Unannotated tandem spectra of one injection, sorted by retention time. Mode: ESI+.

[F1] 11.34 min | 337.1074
m/z 98.9824, 2%; 232.8674, 3%; 242.8641, 1%; 250.8831, 2%; 261.1824, 1%; 267.8795, 2%; 267.9035, 2%; 268.8900, 2%; 283.9440, 1%; 285.8928, 1%; 291.8788, 1%; 294.8211, 1%; 300.8778, 2%; 311.8579, 1%; 312.8405, 3%; 314.8733, 3%; 325.2171, 1%; 330.7909, 1%; 330.8458, 14%; 332.8443, 1%; 335.1895, 1%; 337.1053, 100%.

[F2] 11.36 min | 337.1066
m/z 98.9829, 2%; 105.0310, 1%; 150.0849, 1%; 232.8681, 1%; 234.8265, 1%; 250.8767, 1%; 255.0546, 1%; 256.8780, 1%; 258.9843, 1%; 271.8651, 1%; 285.8943, 1%; 288.9085, 1%; 293.8899, 2%; 296.8537, 2%; 305.8607, 1%; 312.8342, 2%; 313.0706, 2%; 314.8785, 1%; 330.8067, 2%; 330.8468, 13%; 334.8570, 1%; 337.1049, 100%.

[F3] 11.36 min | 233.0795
m/z 84.0915, 8%; 98.9846, 10%; 105.0335, 37%; 132.9018, 8%; 152.9135, 9%; 168.1645, 7%; 170.9158, 10%; 174.9885, 9%; 185.9365, 7%; 188.1408, 7%; 193.9288, 20%; 194.9087, 8%; 195.0129, 10%; 209.0609, 13%; 209.2289, 8%; 209.9447, 17%; 210.9449, 8%; 211.9397, 58%; 211.9870, 11%; 218.0660, 8%; 226.9301, 9%; 233.0785, 100%.

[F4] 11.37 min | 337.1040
m/z 98.9867, 5%; 234.8838, 1%; 236.1644, 1%; 250.8772, 4%; 251.8780, 2%; 256.8961, 1%; 267.0910, 1%; 267.8879, 1%; 285.8962, 1%; 296.8795, 1%; 301.9561, 1%; 308.8893, 1%; 312.3751, 1%; 312.8387, 2%; 314.8775, 1%; 318.8726, 1%; 321.8653, 1%; 325.3549, 1%; 330.8133, 2%; 330.8475, 11%; 332.8823, 1%; 337.1044, 100%.

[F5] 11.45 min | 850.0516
m/z 105.0272, 6%; 140.9930, 8%; 175.9887, 9%; 246.9204, 8%; 248.9139, 19%; 327.9753, 7%; 420.8051, 7%; 431.9380, 7%; 543.9672, 6%; 568.6200, 9%; 596.7241, 7%; 597.3187, 8%; 675.5104, 8%; 675.9910, 13%; 689.1810, 8%; 740.7275, 7%; 807.6193, 7%; 807.8130, 6%; 807.9982, 100%; 808.9848, 19%; 811.8677, 7%; 850.0466, 59%.

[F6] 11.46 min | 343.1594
m/z 101.0604, 3%; 105.0337, 20%; 123.0772, 3%; 163.0754, 100%; 164.0754, 12%; 285.8884, 3%; 298.3702, 3%; 313.8667, 4%; 315.8312, 3%; 338.8530, 3%.

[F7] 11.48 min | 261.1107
m/z 106.0342, 5%; 128.9668, 7%; 131.0905, 5%; 151.1091, 5%; 166.9881, 6%; 172.9516, 5%; 177.0786, 8%; 179.0053, 4%; 180.9565, 5%; 214.9265, 9%; 214.9743, 5%; 218.9452, 6%; 229.8910, 6%; 238.8813, 4%; 247.9486, 6%; 261.1083, 100%.

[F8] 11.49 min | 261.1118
m/z 82.0718, 64%; 105.0329, 82%; 123.0789, 51%; 126.9843, 62%; 143.1098, 100%; 149.0604, 72%; 169.1004, 49%; 178.9520, 41%; 180.9390, 64%; 183.1375, 90%; 190.9612, 59%; 193.9291, 79%; 203.0612, 51%; 207.1441, 59%; 215.0283, 59%; 217.0534, 46%; 226.9479, 79%; 232.8701, 51%; 238.8732, 59%; 243.0295, 69%.

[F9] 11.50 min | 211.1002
m/z 84.9586, 6%; 86.9577, 6%; 99.0432, 6%; 105.0336, 56%; 106.0324, 4%; 121.0658, 4%; 135.1164, 4%; 149.0612, 100%; 150.0655, 13%; 152.9044, 4%; 160.9514, 8%; 167.0630, 4%; 170.9146, 7%; 175.9215, 5%; 178.0576, 6%; 188.9294, 12%; 190.0454, 6%; 193.9309, 4%; 194.0096, 4%; 194.9322, 7%.

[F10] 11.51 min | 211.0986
m/z 105.0321, 45%; 106.0353, 4%; 125.9652, 4%; 135.0845, 3%; 135.1135, 5%; 149.0601, 100%; 150.0624, 20%; 153.0921, 6%; 162.0096, 6%; 164.1184, 4%; 166.9201, 4%; 188.9227, 9%; 193.1150, 6%; 195.1315, 6%; 204.9648, 7%; 205.9289, 9%.

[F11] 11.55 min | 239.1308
m/z 95.0480, 5%; 105.0326, 36%; 106.0410, 9%; 117.0940, 18%; 149.0587, 5%; 163.0741, 100%; 164.0796, 6%; 170.9134, 11%; 171.9233, 16%; 178.9598, 5%; 180.0147, 5%; 188.9251, 8%; 193.9322, 6%; 198.0234, 5%; 205.9277, 5%; 206.9421, 4%; 208.9386, 4%; 210.9344, 4%; 211.9388, 22%; 214.9402, 5%; 223.1292, 4%; 234.9312, 8%.

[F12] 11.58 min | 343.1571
m/z 105.0343, 18%; 106.0403, 6%; 149.0578, 3%; 163.0759, 100%; 164.0768, 12%.

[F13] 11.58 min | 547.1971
m/z 95.0092, 8%; 105.0340, 17%; 113.9658, 9%; 133.9668, 23%; 149.0613, 9%; 191.0257, 8%; 233.0786, 22%; 256.9553, 10%; 316.7630, 8%; 319.9391, 9%; 337.1053, 100%; 340.2582, 9%; 393.3655, 9%; 452.0612, 13%; 467.0523, 11%; 470.0462, 9%; 483.8700, 9%; 503.4421, 10%; 503.7975, 9%; 515.4540, 12%; 526.9852, 29%; 527.4995, 13%.

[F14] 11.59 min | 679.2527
m/z 105.0347, 6%; 151.1481, 7%; 215.0525, 8%; 307.0006, 8%; 332.0117, 10%; 335.1983, 15%; 336.8544, 6%; 337.1093, 71%; 338.1053, 23%; 342.8535, 6%; 365.1378, 100%; 366.0857, 16%; 366.1516, 27%; 370.9041, 8%; 375.0024, 6%; 454.9000, 9%; 502.9439, 13%; 505.7683, 6%; 615.1805, 14%; 621.9135, 8%; 635.3041, 7%; 674.4644, 8%.

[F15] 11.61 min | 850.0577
m/z 245.9426, 6%; 317.9341, 5%; 357.9453, 10%; 389.2211, 6%; 451.9524, 6%; 470.9592, 7%; 482.9593, 6%; 563.9632, 10%; 574.7141, 7%; 653.8203, 6%; 655.9720, 7%; 675.9876, 19%; 729.8116, 5%; 743.4765, 6%; 770.9518, 7%; 804.0609, 6%; 807.9149, 7%; 808.0006, 100%; 808.9562, 7%; 809.0084, 9%; 814.8409, 6%; 850.0474, 72%.

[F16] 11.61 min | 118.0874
m/z 115.9653, 5%; 118.0858, 100%.

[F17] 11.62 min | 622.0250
m/z 98.9841, 10%; 149.0597, 7%; 163.0730, 9%; 185.9464, 6%; 204.9739, 5%; 247.9266, 6%; 248.8969, 7%; 291.9391, 6%; 351.9084, 6%; 351.9407, 5%; 356.8328, 5%; 413.9738, 8%; 467.2661, 5%; 528.3853, 6%; 528.7057, 5%; 536.4026, 6%; 558.0119, 6%; 564.7545, 7%; 570.9000, 6%; 571.8030, 6%; 589.7994, 6%; 622.0305, 100%.

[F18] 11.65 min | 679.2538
m/z 125.0973, 5%; 283.0341, 5%; 313.0236, 6%; 337.1057, 56%; 338.1039, 19%; 365.1366, 100%; 366.1098, 5%; 366.1375, 14%; 367.1456, 4%; 439.7323, 5%; 449.1909, 7%; 488.7943, 6%; 499.7543, 5%; 507.7223, 6%; 517.1494, 8%; 530.9177, 8%; 549.5001, 6%; 578.8894, 5%; 579.7427, 7%; 591.0312, 6%; 634.8444, 5%; 643.7479, 8%.

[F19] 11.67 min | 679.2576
m/z 123.0840, 6%; 149.0488, 5%; 197.9908, 8%; 257.9312, 4%; 321.9345, 4%; 337.1052, 26%; 361.9831, 6%; 365.1357, 100%; 366.1457, 14%; 382.2354, 5%; 383.7832, 4%; 433.8287, 4%; 448.7801, 5%; 459.8083, 5%; 460.6618, 5%; 498.7480, 4%; 525.7602, 5%; 581.8492, 6%; 598.1785, 4%; 599.3760, 5%; 614.8070, 4%; 625.0458, 7%.

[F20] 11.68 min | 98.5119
m/z 74.9532, 8%; 87.0038, 93%; 90.9469, 15%; 95.0094, 8%; 96.0096, 100%; 97.0107, 32%.

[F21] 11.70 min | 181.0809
m/z 96.9703, 4%; 97.9694, 22%; 106.0657, 6%; 107.0879, 6%; 111.9685, 10%; 113.9638, 22%; 115.9866, 8%; 131.9757, 6%; 139.0352, 7%; 139.0653, 6%; 140.9478, 4%; 141.9316, 5%; 141.9591, 15%; 145.9289, 4%; 148.9755, 6%; 150.9695, 4%; 151.0271, 5%; 157.9708, 12%; 158.9734, 14%; 159.9681, 100%; 162.0595, 7%; 177.9811, 19%.

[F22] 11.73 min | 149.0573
m/z 104.8799, 1%; 105.0074, 1%; 105.0338, 11%; 106.0368, 1%; 114.0652, 1%; 118.9630, 1%; 118.9982, 1%; 122.0177, 1%; 132.0083, 1%; 144.9827, 1%; 149.0598, 100%.

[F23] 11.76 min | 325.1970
m/z 160.9946, 6%; 187.9165, 7%; 199.8623, 8%; 201.8633, 7%; 201.9472, 9%; 229.7688, 7%; 259.0259, 8%; 267.8750, 8%; 285.0101, 12%; 287.3360, 10%; 293.0719, 6%; 296.1009, 8%; 296.8838, 8%; 301.0670, 8%; 307.2642, 9%; 310.3601, 11%; 314.8877, 7%; 323.2553, 7%; 325.2007, 100%.

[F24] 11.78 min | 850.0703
m/z 149.0569, 13%; 167.1060, 13%; 245.9351, 8%; 305.2040, 7%; 340.8206, 9%; 388.8140, 7%; 391.8021, 9%; 411.9505, 7%; 485.4313, 9%; 541.9873, 11%; 628.9045, 7%; 658.1277, 9%; 675.9919, 12%; 676.9638, 7%; 677.0057, 11%; 754.6138, 8%; 761.8033, 9%; 769.0045, 10%; 796.3099, 8%; 807.9191, 9%; 808.0029, 100%; 809.0112, 12%.

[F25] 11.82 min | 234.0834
m/z 105.0330, 36%; 123.0803, 10%; 136.9407, 15%; 155.0650, 11%; 163.0280, 13%; 168.9106, 8%; 168.9794, 11%; 170.9134, 13%; 172.9487, 8%; 173.0768, 10%; 180.9090, 9%; 188.9230, 11%; 199.7964, 20%; 209.9440, 9%; 210.9306, 15%; 211.9396, 100%; 211.9875, 10%; 213.9378, 10%; 228.9755, 13%; 234.0822, 50%.

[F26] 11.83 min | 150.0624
m/z 95.0363, 12%; 104.9485, 9%; 105.0347, 95%; 106.0345, 12%; 126.9836, 10%; 129.0228, 14%; 131.9984, 11%; 137.9642, 16%; 139.9797, 10%; 144.9821, 21%; 150.0633, 100%.

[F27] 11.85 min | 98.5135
m/z 74.9529, 27%; 87.0045, 100%; 87.0869, 41%; 96.0079, 95%; 96.9983, 34%.

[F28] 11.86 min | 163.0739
m/z 76.9499, 8%; 95.0491, 6%; 105.0332, 81%; 116.9670, 5%; 117.9772, 10%; 119.9786, 6%; 136.9530, 6%; 139.9727, 4%; 163.0738, 100%.

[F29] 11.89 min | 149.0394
m/z 77.0393, 5%; 78.0405, 4%; 87.0456, 3%; 105.0332, 100%; 132.0067, 4%.

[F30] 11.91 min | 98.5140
m/z 80.9731, 23%; 87.0039, 100%; 95.9894, 21%; 96.0107, 85%; 97.0118, 30%.

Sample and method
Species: Homo sapiens
Acquired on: maXis
Sample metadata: material: feces
Dataset: Danone fermentation study
Accession: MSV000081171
